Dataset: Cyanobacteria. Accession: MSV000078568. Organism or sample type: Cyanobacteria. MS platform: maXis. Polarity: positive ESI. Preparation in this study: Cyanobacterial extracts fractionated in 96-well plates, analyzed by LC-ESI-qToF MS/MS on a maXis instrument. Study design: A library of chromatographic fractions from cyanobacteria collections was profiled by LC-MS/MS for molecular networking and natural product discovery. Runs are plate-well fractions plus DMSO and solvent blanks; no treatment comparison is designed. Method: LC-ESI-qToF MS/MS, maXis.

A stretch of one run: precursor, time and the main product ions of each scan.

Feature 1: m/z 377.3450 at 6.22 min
131.0482 5
143.9723 6
174.0216 7
189.0380 5
253.0711 7
279.1496 6
301.1395 100
302.1438 19
313.0245 6
375.2486 7

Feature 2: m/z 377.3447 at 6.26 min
101.0002 4
193.1064 4
203.0111 3
263.1284 4
267.2049 4
280.0183 4
287.8645 4
300.1198 4
301.1408 100
302.1413 27

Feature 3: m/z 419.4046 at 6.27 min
149.0236 18
223.0833 17
261.0410 18
301.1344 23
311.3267 19
343.1454 21
350.8853 18
381.1156 24
385.6701 18
417.2600 100

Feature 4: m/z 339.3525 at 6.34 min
213.0219 9
236.0797 15
237.0883 16
256.9459 10
275.1423 10
290.2338 10
290.6950 9
301.1407 100
314.2911 9
337.2106 13

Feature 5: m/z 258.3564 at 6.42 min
129.1378 79
137.0946 77
143.0838 90
150.0871 75
190.1679 70
193.0436 73
213.1619 100
219.0883 83
233.0626 90
247.0902 75

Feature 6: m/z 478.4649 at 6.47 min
129.0701 74
135.1168 84
230.1103 74
285.1395 100
333.1656 76
340.1466 74
412.2230 76
427.2006 76
435.2542 82
476.3130 95

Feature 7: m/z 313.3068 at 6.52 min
128.0591 13
139.1104 14
188.0662 16
228.1581 15
235.1312 14
239.1077 53
257.1566 16
275.1941 14
304.0918 14
311.1937 100

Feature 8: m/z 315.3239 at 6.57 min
105.0687 56
129.0700 15
209.8047 15
239.1062 47
273.0408 13
274.1336 22
295.0818 13
299.2256 17
302.1137 12
313.2117 100

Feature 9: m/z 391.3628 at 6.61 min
105.0664 57
171.1648 65
221.1251 60
295.1885 62
315.1841 68
319.1070 61
324.8897 60
350.0937 74
372.7864 62
389.2657 100

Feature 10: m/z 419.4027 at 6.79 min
205.1559 54
226.9519 48
329.1765 49
341.1387 50
350.8947 58
366.1819 65
413.2949 50
417.1387 69
417.2578 100
417.3005 70

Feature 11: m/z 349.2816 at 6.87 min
181.2313 59
215.1114 96
228.0418 62
239.9552 56
301.1640 65
309.2060 89
319.1650 53
320.1663 100
347.1778 54
347.2187 75

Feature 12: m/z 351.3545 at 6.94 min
155.1053 12
161.0963 13
185.0913 12
202.0761 13
305.0074 14
311.2038 19
313.1817 12
313.2200 18
348.7389 12
349.1775 100

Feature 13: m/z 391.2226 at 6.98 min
200.9657 78
223.0635 78
247.1357 64
261.1306 66
284.8807 64
328.0441 70
329.1226 78
345.2150 100
389.1311 95
389.3249 66

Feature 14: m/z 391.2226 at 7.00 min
114.0957 65
159.0783 70
184.9612 56
205.1170 57
279.1064 57
291.0401 63
313.2081 61
349.0623 60
379.1561 57
389.1426 100

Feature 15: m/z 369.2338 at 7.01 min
164.8983 56
165.0675 63
166.0776 100
178.0766 85
181.0953 59
199.1138 52
279.0704 85
304.0245 54
327.1977 76
369.2371 70

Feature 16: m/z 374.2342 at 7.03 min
95.0502 46
105.0778 44
155.0462 40
166.0968 43
172.1185 69
206.0049 45
210.0928 76
241.1295 47
244.0763 100
309.1823 41

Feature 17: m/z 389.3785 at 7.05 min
115.9656 18
157.1370 18
186.0703 17
195.0414 20
313.2167 18
367.0153 17
368.9850 17
386.8877 17
387.2497 72
387.2853 100

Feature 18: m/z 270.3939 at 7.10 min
121.0994 100
133.9798 48
158.9600 87
176.1067 54
183.1204 60
184.9832 48
219.1996 51
233.1315 56
237.1135 54
253.2139 51

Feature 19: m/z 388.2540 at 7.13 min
149.0226 66
167.0367 66
264.1595 68
290.0726 67
330.3738 67
367.6673 72
385.2287 74
386.0660 92
386.1872 100
388.2482 86

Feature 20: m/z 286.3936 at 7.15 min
74.9223 19
121.9114 17
201.1070 17
220.9334 21
234.1807 17
252.0940 19
259.0897 17
266.1362 19
268.2966 18
284.3334 100

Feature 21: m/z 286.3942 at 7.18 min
143.0777 12
179.1484 12
187.8303 13
195.9284 13
225.1489 12
248.2226 13
258.1438 16
283.8205 13
284.2922 33
284.3261 100

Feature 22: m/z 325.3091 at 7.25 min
107.9675 76
109.0641 88
179.0719 74
190.1369 73
202.1134 81
277.0632 77
286.3127 89
287.3109 76
313.1736 73
323.2144 100

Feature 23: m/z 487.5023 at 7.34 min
133.0993 55
156.1011 65
158.9659 64
226.9687 72
285.1786 74
329.2682 56
391.1897 56
419.2421 54
475.7617 53
485.2391 100

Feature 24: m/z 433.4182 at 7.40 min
136.1237 50
155.0660 50
199.0133 57
226.9466 100
244.0864 53
323.2046 58
327.8469 55
401.2266 89
430.3881 94
431.2822 54

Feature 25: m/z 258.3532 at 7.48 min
119.0836 89
124.1166 100
175.0890 63
175.1461 62
178.9875 55
198.1300 57
213.1171 58
225.2421 58
249.9065 66
256.3064 60

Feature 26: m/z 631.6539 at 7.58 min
182.0965 4
325.2167 5
327.2285 100
328.2321 38
329.2316 7
345.2379 8
419.2511 3
482.3001 3
487.9893 3
629.4449 4

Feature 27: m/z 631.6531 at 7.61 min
295.1568 4
325.2148 14
327.2272 100
328.2350 39
329.2422 4
331.2227 11
361.1268 4
629.3542 5
629.3968 4
629.4490 5

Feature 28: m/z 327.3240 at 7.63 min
66.0554 4
151.1538 5
214.9168 4
255.0548 4
259.3184 4
283.2088 4
286.3089 8
296.0604 3
309.6732 4
325.2128 100

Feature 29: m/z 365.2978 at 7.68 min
102.9515 7
226.9449 8
286.3061 8
325.2148 100
326.2159 18
327.2288 71
331.2159 8
343.2237 22
344.2232 9
363.2493 16

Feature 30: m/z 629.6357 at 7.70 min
139.0024 9
226.9532 10
325.2131 100
326.2149 33
327.2264 46
328.2273 13
329.1873 13
331.2263 11
343.2220 25
627.4379 16

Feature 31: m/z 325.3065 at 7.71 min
49.0730 61
95.0878 59
144.8580 59
156.1354 59
179.1450 55
257.9340 61
285.2782 68
286.3127 100
313.8067 67
323.3519 63

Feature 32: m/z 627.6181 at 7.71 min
223.2116 4
309.1357 3
325.2122 100
325.2637 5
326.2153 17
327.2279 15
343.2249 33
344.2216 3
424.8906 5
625.4021 4

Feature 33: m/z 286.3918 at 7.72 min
89.0453 79
128.1402 93
173.1263 84
201.1231 83
206.1187 81
229.1612 88
235.1982 81
243.2226 90
268.3016 83
284.2964 100

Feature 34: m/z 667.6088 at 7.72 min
274.0493 5
284.1689 5
347.0279 5
363.2109 5
363.2499 13
365.1920 100
366.1933 21
367.2809 27
369.1944 6
584.7596 5

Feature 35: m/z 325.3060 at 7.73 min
90.8819 86
121.0945 83
218.0509 80
261.8576 86
275.1607 100
286.3104 91
293.1145 84
294.0555 81
308.1290 87
323.2187 89

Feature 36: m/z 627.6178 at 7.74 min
226.9525 6
277.1747 6
324.8371 5
325.2098 100
325.2595 5
326.2135 31
327.2278 32
328.2276 9
343.2214 26
344.2248 11

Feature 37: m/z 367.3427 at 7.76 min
116.0528 3
156.1346 4
172.1129 4
325.2127 100
326.2157 23
327.2272 23
343.2210 13
344.2260 8
365.1909 27
365.2636 10

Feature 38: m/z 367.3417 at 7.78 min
156.1357 5
172.1139 6
325.2116 100
326.2159 15
327.2281 32
343.2222 30
344.2253 9
345.2315 5
365.1893 22
365.2657 18

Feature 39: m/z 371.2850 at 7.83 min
127.0327 13
156.1354 11
165.0491 12
261.0673 9
267.1349 100
268.1410 28
273.1456 10
285.1421 17
328.2332 19
369.2357 10

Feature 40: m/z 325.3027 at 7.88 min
158.9618 50
163.1530 43
187.9155 50
251.1420 52
262.2107 44
285.2907 65
286.3094 100
288.1704 50
296.1944 43
302.1870 50

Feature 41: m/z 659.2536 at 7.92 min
172.1142 42
234.0349 35
236.0339 24
250.0753 44
314.0091 40
332.0190 35
334.0182 28
353.2637 70
359.9992 100
361.9978 65

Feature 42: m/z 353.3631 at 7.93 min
235.1297 67
249.1469 100
255.2201 54
284.9128 52
293.9484 70
295.1950 53
313.1783 99
331.3009 88
339.8759 58
351.2420 63

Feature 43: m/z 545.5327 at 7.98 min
209.1125 63
339.1357 62
345.2066 60
352.6626 61
445.2914 55
495.3469 71
513.3599 100
528.3781 72
543.2662 73
543.3675 60

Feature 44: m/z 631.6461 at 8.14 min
295.1491 4
322.2073 4
325.2094 11
327.2276 100
328.2306 36
329.2344 5
345.2387 11
346.2446 6
362.9241 6
628.3881 5

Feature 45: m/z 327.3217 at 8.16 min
135.0512 69
139.1107 77
203.0243 63
234.1528 63
263.1345 77
285.2880 63
286.3053 100
312.3177 63
317.1790 71
325.2661 97

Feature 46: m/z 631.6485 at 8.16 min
327.2279 100
328.2312 18
329.2331 4
345.2379 15
346.2400 4
347.2480 1

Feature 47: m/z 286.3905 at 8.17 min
98.0939 63
117.0933 76
119.0840 63
159.1153 64
191.0589 69
203.1803 62
220.9344 100
222.9117 63
229.1916 62
259.2414 86

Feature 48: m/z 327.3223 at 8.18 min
78.0785 82
143.1054 75
166.0776 76
270.1848 84
285.2788 100
287.3107 80
325.2691 95

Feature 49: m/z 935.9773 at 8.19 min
327.2287 100
328.2356 15
329.2303 6
340.1487 4
345.2403 15
361.2047 4
631.4680 42
632.4681 21
633.4706 5
871.9598 4

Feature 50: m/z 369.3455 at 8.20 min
326.1654 2
327.2281 100
327.2769 3
328.1162 3
328.2310 22
329.2326 4
345.2373 17
346.2442 6
367.2556 6
367.2873 3

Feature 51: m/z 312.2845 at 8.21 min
150.0958 7
161.1829 7
180.1355 11
196.1034 6
228.1019 100
229.1058 9
230.0997 11
254.0760 13
256.0617 9
310.1815 13

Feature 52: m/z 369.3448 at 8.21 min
305.2750 3
327.2286 100
328.2315 39
329.1483 3
329.2368 9
345.2374 21
345.2918 4
346.2443 6
355.1492 3
367.2581 4

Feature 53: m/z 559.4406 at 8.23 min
243.1333 8
319.1276 4
339.1353 100
340.1385 32
341.1368 5
413.1860 5
424.1985 7
425.2057 4
428.2100 42
429.2149 14

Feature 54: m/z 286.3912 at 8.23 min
107.9727 66
123.0758 72
141.1674 100
151.1084 66
155.1741 80
197.2283 92
205.1994 70
243.2377 85
245.1907 66
257.1617 80

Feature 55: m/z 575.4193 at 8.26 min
355.1083 100
356.1094 18
357.1079 17
413.1859 21
428.2104 35
429.2121 24
444.1844 82
445.1867 33
446.1863 17
575.4121 11

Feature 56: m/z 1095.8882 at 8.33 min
339.1315 100
340.1391 17
341.1384 9
350.1500 6
426.1926 6
428.2098 11
429.2139 7
430.2125 6
559.2776 71
560.2811 36

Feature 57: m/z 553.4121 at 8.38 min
106.0745 69
318.1596 93
407.2397 84
419.1816 83
420.1957 75
428.2743 76
518.2841 72
529.8001 78
550.3376 100
551.3376 89

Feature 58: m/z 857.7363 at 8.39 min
226.9533 11
339.1355 11
365.0694 10
381.1627 10
387.2045 10
519.2812 16
553.2574 100
554.2601 50
555.2747 14
559.2943 10

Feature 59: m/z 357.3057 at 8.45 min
147.0451 41
157.1027 36
220.9330 100
288.9218 49
314.1530 70
314.2532 54
323.2845 38
333.1916 42
333.3078 35
355.3158 38

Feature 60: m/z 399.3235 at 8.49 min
113.9605 86
132.9828 83
201.1224 98
259.1426 80
271.1342 78
285.8746 88
301.1812 95
341.0362 78
356.7357 100
371.6980 93
